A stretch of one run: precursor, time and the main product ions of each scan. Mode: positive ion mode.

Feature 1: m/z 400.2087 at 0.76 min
mz <- c(70.0129, 86.0122, 86.0488, 116.0286, 127.0471, 129.0635, 141.0654, 143.0454, 155.0480, 157.0639, 159.0421, 169.0662, 169.1026, 171.0452, 173.0610, 186.0937, 189.0581, 226.0949, 244.1078, 272.1053, 290.1174, 301.1353)
intensity <- c(50, 56, 29, 34, 82, 54, 35, 52, 100, 16, 20, 35, 14, 48, 47, 13, 13, 34, 80, 34, 88, 29)

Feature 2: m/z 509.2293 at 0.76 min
mz <- c(70.0126, 86.0488, 127.0471, 145.0239, 155.0471, 169.0643, 171.0443, 173.0231, 173.0607, 189.0578, 201.0966, 226.0952, 244.1072, 268.1089, 286.1212, 310.1340, 311.1549, 339.1524, 341.1677, 343.1556, 396.1778, 398.1920)
intensity <- c(36, 87, 27, 33, 44, 30, 100, 34, 71, 52, 30, 31, 30, 53, 71, 27, 34, 58, 58, 27, 76, 27)

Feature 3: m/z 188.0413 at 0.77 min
mz <- c(91.0075, 115.0125, 116.0183, 117.0169, 118.0241, 119.0275, 142.0289, 143.0365, 144.0439, 146.0242, 170.0285)
intensity <- c(20, 40, 8, 17, 100, 7, 29, 86, 31, 35, 10)

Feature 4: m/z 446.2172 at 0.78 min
mz <- c(86.0122, 86.0484, 143.0453, 143.0815, 145.0250, 163.0384, 171.0448, 172.0469, 188.0405, 189.0561, 258.0885, 276.0999, 277.1030)
intensity <- c(37, 10, 40, 28, 6, 11, 52, 5, 9, 10, 17, 100, 14)

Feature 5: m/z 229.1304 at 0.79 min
mz <- c(69.0176, 70.0137, 84.0318, 86.0484, 113.0666, 116.0291, 141.0657)
intensity <- c(10, 25, 5, 64, 6, 100, 11)

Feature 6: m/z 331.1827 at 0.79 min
mz <- c(72.0291, 86.0118, 129.0634, 130.0675, 136.0246, 149.0246, 157.0629, 171.1185, 175.0768)
intensity <- c(39, 5, 100, 8, 5, 12, 21, 4, 27)

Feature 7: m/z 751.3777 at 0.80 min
mz <- c(147.0767, 155.0470, 188.0408, 189.0570, 226.0943, 244.1051, 244.1435, 283.0856, 301.1701, 302.1746, 336.1442, 352.1479, 380.1459, 381.1501, 423.1903, 451.1860, 452.1944, 469.2688, 470.2749, 508.2106, 526.2971, 751.3782)
intensity <- c(2, 4, 2, 2, 3, 2, 12, 6, 16, 3, 2, 2, 7, 2, 2, 7, 2, 6, 2, 2, 4, 100)

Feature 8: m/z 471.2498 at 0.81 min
mz <- c(70.0127, 127.0471, 129.0623, 141.0656, 143.0819, 155.0472, 156.0503, 167.0500, 169.0649, 171.0804, 189.0578, 198.0959, 226.0946, 227.0979, 228.1109, 244.1069, 245.1090, 283.1227, 286.1217, 301.1341, 302.1359, 410.1960)
intensity <- c(15, 64, 6, 16, 29, 100, 10, 6, 23, 16, 13, 11, 50, 8, 7, 74, 12, 6, 7, 66, 10, 8)

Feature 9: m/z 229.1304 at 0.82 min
mz <- c(69.0171, 70.0129, 86.0483, 116.0292)
intensity <- c(5, 25, 58, 100)

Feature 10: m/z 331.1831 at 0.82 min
mz <- c(70.0127, 72.0290, 86.0119, 104.9900, 110.0273, 116.0293, 120.0397, 127.0480, 129.0634, 130.0667, 136.0249, 149.0249, 157.0627, 171.1182, 175.0773)
intensity <- c(5, 41, 5, 4, 4, 7, 4, 5, 100, 8, 4, 15, 21, 5, 22)

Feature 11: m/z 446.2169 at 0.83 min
mz <- c(70.0122, 86.0120, 86.0488, 129.0637, 143.0456, 143.0821, 145.0243, 146.0236, 155.0470, 163.0382, 171.0449, 171.0811, 172.0479, 188.0415, 189.0573, 205.0648, 258.0880, 276.1002, 277.1040)
intensity <- c(5, 50, 12, 5, 47, 33, 8, 6, 4, 9, 56, 6, 5, 21, 10, 5, 18, 100, 13)

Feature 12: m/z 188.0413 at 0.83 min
mz <- c(91.0073, 115.0126, 116.0181, 117.0169, 118.0241, 119.0270, 142.0287, 143.0363, 144.0437, 146.0243, 155.0266, 170.0282)
intensity <- c(22, 43, 9, 18, 100, 7, 29, 84, 30, 33, 5, 10)

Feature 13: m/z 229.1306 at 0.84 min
mz <- c(70.0132, 86.0486, 87.0519, 116.0292)
intensity <- c(23, 71, 4, 100)

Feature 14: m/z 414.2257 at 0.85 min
mz <- c(70.0132, 72.0291, 86.0124, 127.0472, 128.0488, 129.0630, 143.0816, 155.0469, 156.0483, 167.0489, 171.0451, 171.0822, 173.0626, 187.0785, 188.0420, 188.0817, 189.0562, 226.0942, 227.0795, 244.1068, 245.1089, 353.1685)
intensity <- c(16, 12, 8, 67, 5, 9, 40, 70, 7, 6, 9, 13, 5, 100, 18, 15, 6, 10, 10, 62, 8, 9)

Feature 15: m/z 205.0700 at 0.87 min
mz <- c(91.0073, 115.0125, 117.0172, 118.0242, 119.0276, 130.0263, 132.0424, 142.0287, 143.0366, 144.0445, 146.0244, 147.0281, 159.0582, 170.0282, 188.0416)
intensity <- c(8, 20, 14, 100, 7, 22, 32, 24, 53, 45, 89, 8, 17, 19, 14)

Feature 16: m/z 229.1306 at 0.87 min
mz <- c(70.0130, 86.0484, 116.0292, 117.0326)
intensity <- c(35, 60, 100, 6)

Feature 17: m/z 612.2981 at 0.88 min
mz <- c(70.0129, 86.0118, 127.0471, 129.0636, 143.0437, 155.0468, 171.0445, 189.0573, 268.1100, 286.1214, 287.1249, 343.1477, 454.2242, 456.2021, 457.2044, 612.3015)
intensity <- c(5, 4, 4, 6, 5, 12, 33, 27, 14, 100, 15, 13, 6, 81, 21, 6)

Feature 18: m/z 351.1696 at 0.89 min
mz <- c(86.0119, 86.0483, 102.0111, 115.0448, 141.0285, 143.0455, 143.0815, 144.0857, 159.0425, 171.0453, 171.0819, 172.0770, 173.0617, 187.0402, 215.0887, 232.1170, 251.0903, 266.1102, 269.1042, 300.1023, 326.1323, 343.1573)
intensity <- c(49, 49, 7, 10, 7, 31, 100, 9, 18, 26, 7, 6, 12, 12, 32, 16, 9, 62, 7, 16, 9, 6)

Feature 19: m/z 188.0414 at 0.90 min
mz <- c(91.0074, 115.0124, 116.0200, 117.0167, 118.0242, 119.0280, 142.0281, 143.0360, 144.0440, 146.0244, 155.0264, 170.0284)
intensity <- c(20, 38, 6, 17, 100, 5, 25, 80, 25, 31, 4, 9)

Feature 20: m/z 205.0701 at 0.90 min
mz <- c(91.0076, 115.0126, 117.0170, 118.0241, 119.0282, 130.0266, 132.0425, 142.0285, 143.0366, 144.0443, 146.0244, 147.0281, 159.0587, 170.0284, 188.0412)
intensity <- c(9, 20, 15, 100, 7, 19, 32, 24, 50, 46, 90, 7, 17, 19, 13)

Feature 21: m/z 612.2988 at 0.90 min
mz <- c(127.0470, 129.0639, 155.0473, 171.0446, 189.0582, 268.1092, 286.1215, 287.1242, 343.1471, 381.1652, 454.2228, 456.2023, 457.2051, 612.2996)
intensity <- c(5, 5, 11, 29, 31, 12, 100, 14, 11, 5, 6, 79, 18, 5)

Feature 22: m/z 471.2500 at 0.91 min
mz <- c(70.0132, 86.0117, 127.0472, 129.0640, 141.0651, 143.0817, 155.0473, 156.0506, 167.0505, 169.0660, 171.0444, 171.0805, 173.0248, 186.0932, 189.0573, 198.0961, 226.0946, 228.1107, 244.1066, 245.1100, 286.1200, 301.1337)
intensity <- c(23, 11, 63, 13, 19, 29, 100, 10, 11, 19, 13, 13, 11, 10, 29, 13, 43, 14, 61, 13, 13, 47)

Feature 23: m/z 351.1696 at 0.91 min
mz <- c(70.0122, 86.0121, 86.0485, 102.0114, 115.0454, 141.0294, 143.0454, 143.0816, 144.0848, 159.0434, 171.0449, 171.0803, 173.0603, 187.0426, 209.0669, 215.0882, 232.1163, 251.0930, 266.1102, 300.1015, 326.1318, 343.1608)
intensity <- c(5, 41, 39, 6, 8, 5, 27, 100, 6, 16, 31, 8, 10, 13, 6, 39, 20, 9, 56, 12, 9, 5)

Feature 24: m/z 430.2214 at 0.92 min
mz <- c(86.0123, 86.0486, 127.0472, 129.0277, 155.0471, 171.0444, 188.0417, 189.0580, 190.0609)
intensity <- c(19, 14, 5, 5, 5, 5, 6, 100, 9)

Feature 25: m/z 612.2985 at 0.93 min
mz <- c(70.0130, 127.0470, 129.0628, 143.0454, 155.0469, 171.0451, 189.0580, 268.1092, 270.1254, 286.1217, 287.1246, 343.1482, 456.2020, 457.2041)
intensity <- c(4, 5, 4, 4, 12, 30, 28, 13, 4, 100, 16, 12, 71, 18)

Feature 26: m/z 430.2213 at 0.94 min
mz <- c(86.0121, 86.0486, 127.0477, 155.0474, 188.0414, 189.0579, 190.0610)
intensity <- c(21, 14, 6, 7, 11, 100, 10)

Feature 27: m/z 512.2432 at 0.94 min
mz <- c(70.0134, 86.0113, 127.0467, 129.0630, 141.0644, 155.0474, 169.0665, 171.0445, 189.0578, 242.0914, 244.1064, 245.1101, 268.1107, 286.1218, 306.1357, 311.1567, 315.1618, 339.1518, 343.1582, 414.1878, 485.2401, 495.2260)
intensity <- c(47, 22, 17, 16, 24, 22, 34, 39, 30, 13, 100, 14, 24, 24, 16, 14, 17, 16, 64, 32, 31, 21)

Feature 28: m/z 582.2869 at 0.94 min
mz <- c(86.0121, 127.0470, 155.0471, 169.0644, 171.0449, 187.0779, 189.0583, 226.0936, 242.0928, 244.1057, 268.1096, 283.1220, 311.1540, 339.1529, 341.1693, 357.1649, 368.1826, 396.1782, 397.1824, 412.2101, 511.2503, 582.2866)
intensity <- c(10, 16, 31, 13, 64, 29, 13, 27, 11, 33, 28, 11, 17, 43, 13, 12, 11, 39, 11, 27, 11, 100)

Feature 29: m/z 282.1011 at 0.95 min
mz <- c(118.0241, 136.0240, 144.0449, 146.0243, 150.0421, 151.0455, 188.0413)
intensity <- c(5, 9, 4, 20, 100, 7, 24)

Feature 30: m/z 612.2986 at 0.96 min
mz <- c(86.0119, 127.0478, 129.0634, 143.0456, 155.0478, 171.0448, 189.0575, 268.1091, 286.1216, 287.1251, 343.1483, 456.2024, 457.2050)
intensity <- c(5, 4, 5, 5, 12, 30, 30, 11, 100, 16, 12, 73, 17)

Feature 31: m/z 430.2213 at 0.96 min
mz <- c(86.0119, 86.0486, 127.0477, 155.0469, 188.0416, 189.0580, 190.0618)
intensity <- c(16, 14, 6, 8, 11, 100, 8)

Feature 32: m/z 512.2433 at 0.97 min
mz <- c(70.0130, 86.0124, 127.0472, 141.0650, 155.0474, 169.0665, 171.0451, 189.0588, 244.1069, 268.1088, 286.1219, 301.1339, 306.1367, 315.1608, 339.1519, 343.1585, 344.1613, 362.1616, 390.6764, 414.1890, 485.2422, 495.2249)
intensity <- c(39, 18, 26, 22, 34, 24, 33, 24, 100, 24, 23, 14, 15, 23, 14, 70, 14, 15, 28, 36, 25, 21)

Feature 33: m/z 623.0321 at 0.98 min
mz <- c(289.9263, 331.9379, 351.9472, 353.9426, 393.9609, 413.9665, 415.9650, 455.9802, 457.9774, 475.9875, 477.9838, 540.0036, 541.0070, 558.0154, 623.0320)
intensity <- c(6, 8, 6, 4, 17, 10, 11, 12, 5, 19, 33, 87, 9, 26, 100)

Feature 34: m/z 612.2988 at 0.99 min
mz <- c(127.0470, 129.0639, 155.0472, 171.0448, 189.0579, 268.1091, 286.1213, 287.1255, 343.1467, 381.1667, 456.2022, 457.2056)
intensity <- c(5, 5, 12, 29, 27, 12, 100, 15, 10, 4, 70, 16)

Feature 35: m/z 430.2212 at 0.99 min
mz <- c(86.0118, 86.0483, 127.0480, 155.0472, 188.0411, 189.0579, 190.0612)
intensity <- c(17, 19, 6, 7, 5, 100, 7)

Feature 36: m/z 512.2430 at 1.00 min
mz <- c(70.0128, 86.0111, 127.0480, 129.0640, 141.0656, 155.0479, 169.0647, 171.0449, 189.0571, 214.1017, 215.1134, 244.1069, 245.1095, 268.1104, 286.1224, 315.1605, 343.1583, 381.6692, 390.6733, 414.1867, 485.2390, 495.2266)
intensity <- c(31, 16, 25, 20, 16, 40, 32, 28, 21, 16, 14, 100, 13, 27, 15, 21, 57, 14, 22, 34, 26, 23)

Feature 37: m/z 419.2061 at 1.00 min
mz <- c(70.0133, 127.0472, 128.0497, 141.0646, 155.0472, 156.0505, 169.0653, 171.0443, 175.0883, 198.0974, 199.0783, 208.0824, 226.0948, 255.1243, 278.1310, 283.1232, 284.1050, 312.1510, 313.1516, 329.1789, 332.1092, 390.6948)
intensity <- c(27, 96, 8, 14, 100, 13, 10, 10, 12, 8, 9, 9, 22, 28, 7, 8, 8, 33, 7, 43, 8, 9)

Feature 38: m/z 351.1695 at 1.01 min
mz <- c(70.0134, 86.0119, 86.0488, 112.0432, 115.0470, 127.0470, 129.0631, 143.0446, 143.0817, 159.0446, 171.0457, 171.0807, 173.0600, 175.0860, 187.0415, 215.0875, 232.1180, 266.1109, 300.1010, 326.1331, 327.0504, 329.0884)
intensity <- c(9, 34, 39, 15, 9, 13, 16, 19, 100, 16, 32, 9, 10, 11, 12, 18, 12, 43, 15, 11, 11, 18)

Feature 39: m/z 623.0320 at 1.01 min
mz <- c(189.0563, 289.9249, 331.9409, 351.9478, 393.9600, 413.9670, 415.9636, 455.9810, 457.9771, 475.9883, 477.9841, 540.0024, 541.0056, 558.0150, 623.0323)
intensity <- c(4, 4, 7, 6, 13, 11, 10, 15, 6, 17, 31, 79, 8, 27, 100)

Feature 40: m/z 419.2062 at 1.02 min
mz <- c(70.0124, 127.0475, 141.0655, 155.0473, 156.0513, 169.0641, 171.0452, 175.0864, 208.0799, 212.1122, 226.0944, 255.1242, 272.1522, 278.1290, 283.1224, 284.1040, 312.1510, 313.1534, 329.1790, 330.1822, 390.6947, 391.1964)
intensity <- c(25, 96, 13, 100, 12, 10, 6, 8, 9, 6, 18, 22, 7, 6, 9, 6, 28, 7, 43, 7, 8, 6)

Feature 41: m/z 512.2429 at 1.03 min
mz <- c(70.0133, 127.0474, 129.0637, 141.0657, 155.0474, 169.0656, 171.0445, 189.0577, 215.1146, 244.1064, 268.1100, 272.1396, 315.1608, 339.1532, 343.1577, 362.1626, 385.1983, 390.6769, 414.1883, 485.2445, 495.2254, 510.2091)
intensity <- c(40, 20, 23, 22, 32, 41, 27, 19, 19, 100, 29, 19, 27, 17, 79, 18, 16, 18, 48, 21, 28, 18)

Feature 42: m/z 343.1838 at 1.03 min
mz <- c(70.0131, 86.0481, 127.0473, 128.0508, 155.0473, 156.0496, 183.1187, 286.1577)
intensity <- c(26, 5, 100, 4, 73, 5, 13, 5)

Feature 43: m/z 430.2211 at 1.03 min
mz <- c(86.0124, 86.0482, 116.0298, 127.0474, 129.0262, 129.0633, 141.0286, 143.0446, 143.0830, 155.0472, 159.0439, 171.0459, 189.0579, 190.0618)
intensity <- c(19, 22, 4, 10, 4, 5, 4, 7, 4, 9, 6, 6, 100, 10)

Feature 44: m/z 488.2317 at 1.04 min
mz <- c(86.0118, 86.0479, 127.0478, 143.0457, 143.0815, 148.0250, 155.0462, 159.0432, 171.0449, 172.0482, 189.0580, 205.0558, 246.0868, 247.0902, 300.1011, 318.1140, 319.1167)
intensity <- c(49, 13, 5, 37, 17, 6, 4, 4, 51, 5, 21, 22, 67, 9, 4, 100, 14)

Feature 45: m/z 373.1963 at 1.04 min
mz <- c(70.0130, 84.0326, 86.0112, 86.0480, 101.0261, 110.0288, 116.0292, 127.0463, 129.0273, 129.0647, 132.0278, 133.0310, 143.0466, 143.0829, 155.0487, 159.0443, 167.0595, 171.0443, 173.0605, 261.1361)
intensity <- c(11, 4, 23, 66, 12, 21, 11, 7, 19, 12, 100, 7, 11, 13, 9, 5, 5, 10, 11, 5)

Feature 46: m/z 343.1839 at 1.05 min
mz <- c(70.0128, 86.0481, 127.0474, 128.0515, 155.0474, 156.0492, 183.1189, 211.1181, 286.1587)
intensity <- c(25, 7, 100, 7, 72, 5, 15, 4, 5)

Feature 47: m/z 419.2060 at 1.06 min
mz <- c(70.0126, 127.0474, 141.0656, 155.0473, 156.0502, 169.0655, 171.0438, 175.0879, 198.0948, 208.0811, 212.1138, 226.0949, 227.0778, 255.1240, 272.1513, 278.1282, 283.1210, 284.1074, 312.1511, 329.1785, 330.1812, 390.6960)
intensity <- c(32, 92, 14, 100, 9, 9, 7, 10, 9, 10, 7, 22, 9, 29, 6, 6, 9, 8, 25, 41, 7, 9)

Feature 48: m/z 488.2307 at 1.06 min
mz <- c(86.0122, 86.0482, 143.0450, 143.0810, 148.0255, 155.0470, 171.0447, 172.0491, 187.0421, 189.0571, 205.0549, 242.0904, 246.0860, 247.0900, 318.1141, 319.1183)
intensity <- c(44, 13, 35, 19, 6, 4, 53, 4, 6, 16, 23, 4, 59, 6, 100, 15)

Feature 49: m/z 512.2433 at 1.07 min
mz <- c(70.0128, 127.0472, 129.0630, 141.0649, 155.0470, 169.0673, 171.0437, 189.0572, 215.1132, 242.0916, 244.1070, 268.1096, 272.1413, 315.1608, 343.1581, 381.1616, 381.6680, 390.6748, 414.1880, 485.2387, 495.2321, 510.2133)
intensity <- c(49, 38, 29, 19, 48, 37, 49, 34, 51, 22, 100, 24, 33, 40, 79, 21, 19, 28, 56, 28, 23, 47)

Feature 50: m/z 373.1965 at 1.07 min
mz <- c(70.0124, 83.9965, 84.0321, 86.0118, 86.0484, 101.0269, 110.0284, 116.0302, 127.0478, 129.0275, 129.0645, 132.0275, 133.0310, 143.0449, 143.0816, 155.0481, 159.0426, 171.0431, 173.0609, 245.1268)
intensity <- c(8, 4, 7, 23, 67, 12, 11, 8, 4, 11, 8, 100, 4, 8, 10, 6, 4, 8, 10, 4)

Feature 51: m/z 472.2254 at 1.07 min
mz <- c(127.0477, 129.0271, 129.0632, 155.0468, 171.0451, 173.0250, 173.0602, 181.0676, 186.0950, 187.0785, 189.0570, 208.0824, 209.0652, 226.0938, 229.0940, 244.0679, 244.1057, 283.1585, 286.1223, 301.1342, 454.2224, 455.2214)
intensity <- c(54, 28, 42, 100, 42, 42, 43, 38, 49, 28, 32, 37, 39, 44, 59, 26, 62, 34, 35, 44, 65, 32)

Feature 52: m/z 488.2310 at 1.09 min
mz <- c(86.0120, 86.0483, 143.0450, 143.0814, 148.0262, 171.0451, 172.0482, 187.0425, 189.0582, 205.0547, 246.0863, 247.0887, 300.1024, 318.1143, 319.1162)
intensity <- c(42, 9, 34, 19, 6, 55, 4, 5, 15, 25, 51, 6, 5, 100, 17)

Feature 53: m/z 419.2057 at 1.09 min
mz <- c(70.0128, 112.0445, 127.0471, 128.0513, 141.0655, 143.0464, 155.0474, 156.0526, 169.0682, 198.0963, 199.0814, 208.0815, 226.0942, 255.1242, 272.1522, 278.1293, 283.1213, 312.1521, 313.1537, 329.1788, 330.1774, 390.6948)
intensity <- c(21, 6, 86, 6, 15, 7, 100, 7, 8, 7, 6, 13, 18, 22, 8, 7, 13, 22, 8, 40, 6, 14)

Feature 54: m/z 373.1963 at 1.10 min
mz <- c(70.0122, 84.0325, 86.0122, 86.0481, 101.0274, 110.0283, 116.0293, 129.0274, 129.0636, 132.0275, 133.0296, 143.0461, 143.0829, 173.0605, 261.1347)
intensity <- c(5, 4, 22, 58, 9, 10, 8, 13, 7, 100, 5, 6, 6, 8, 4)

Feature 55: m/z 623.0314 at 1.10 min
mz <- c(289.9258, 331.9395, 351.9460, 393.9598, 395.9564, 413.9670, 415.9626, 455.9799, 457.9745, 475.9876, 477.9824, 540.0026, 541.0063, 558.0135, 623.0320)
intensity <- c(4, 10, 6, 17, 4, 11, 10, 14, 4, 19, 32, 90, 8, 30, 100)

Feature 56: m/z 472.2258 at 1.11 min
mz <- c(70.0123, 101.0266, 127.0473, 129.0267, 129.0630, 145.0253, 155.0467, 171.0444, 173.0251, 173.0625, 181.0669, 186.0932, 187.0789, 189.0589, 208.0796, 209.0653, 229.0934, 244.1059, 283.1582, 286.1218, 454.2214, 455.2226)
intensity <- c(33, 38, 52, 43, 51, 38, 86, 36, 59, 44, 50, 39, 52, 36, 62, 48, 81, 57, 48, 60, 100, 39)

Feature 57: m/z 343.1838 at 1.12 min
mz <- c(70.0128, 86.0483, 127.0474, 128.0505, 155.0474, 183.1192)
intensity <- c(23, 7, 100, 6, 62, 13)

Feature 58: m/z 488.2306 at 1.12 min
mz <- c(86.0120, 86.0482, 143.0451, 143.0819, 148.0252, 171.0448, 187.0417, 189.0585, 205.0546, 246.0864, 300.1027, 318.1142, 319.1173)
intensity <- c(39, 7, 31, 17, 6, 43, 5, 12, 23, 21, 5, 100, 17)

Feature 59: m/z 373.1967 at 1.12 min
mz <- c(86.0116, 86.0483, 101.0260, 110.0285, 116.0282, 129.0275, 132.0270, 133.0299, 143.0813, 171.0453, 173.0590)
intensity <- c(14, 52, 7, 7, 7, 13, 100, 6, 5, 6, 8)

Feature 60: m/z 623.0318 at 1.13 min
mz <- c(289.9242, 331.9387, 351.9476, 353.9414, 393.9601, 413.9669, 415.9633, 455.9796, 457.9747, 475.9887, 477.9821, 540.0022, 541.0060, 558.0129, 623.0320)
intensity <- c(4, 9, 5, 4, 15, 8, 11, 16, 5, 18, 30, 81, 8, 29, 100)

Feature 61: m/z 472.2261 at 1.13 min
mz <- c(70.0128, 101.0268, 127.0471, 129.0271, 129.0634, 145.0247, 155.0476, 171.0445, 173.0252, 180.0837, 181.0673, 183.0822, 186.0949, 187.0785, 189.0567, 208.0828, 229.0949, 244.0696, 244.1068, 283.1583, 286.1209, 454.2223)
intensity <- c(34, 38, 55, 47, 45, 36, 99, 47, 53, 31, 57, 34, 39, 52, 38, 78, 100, 33, 53, 40, 60, 96)

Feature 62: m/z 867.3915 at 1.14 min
mz <- c(155.0476, 171.0437, 189.0589, 244.1063, 318.1153, 398.1934, 399.1947, 414.1883, 426.1915, 438.1894, 454.1835, 456.2034, 472.1981, 511.2459, 512.2495, 568.2679, 624.2621, 669.3196, 681.3219, 682.3246, 683.3276, 867.3901)
intensity <- c(6, 8, 5, 7, 7, 28, 8, 7, 5, 8, 7, 12, 5, 62, 16, 7, 9, 10, 100, 35, 8, 75)

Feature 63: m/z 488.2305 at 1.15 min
mz <- c(86.0120, 86.0485, 143.0451, 143.0817, 148.0249, 171.0449, 189.0580, 205.0547, 246.0862, 300.1021, 318.1143, 319.1165)
intensity <- c(34, 7, 30, 18, 6, 40, 10, 21, 8, 4, 100, 16)

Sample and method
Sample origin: Xenorhabdus hominickii
MS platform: impact HD
Sample: medium: DSMZ medium 514; strain: DSM 17903; extract: methanol; setting: growth temperature 28 C
Dataset: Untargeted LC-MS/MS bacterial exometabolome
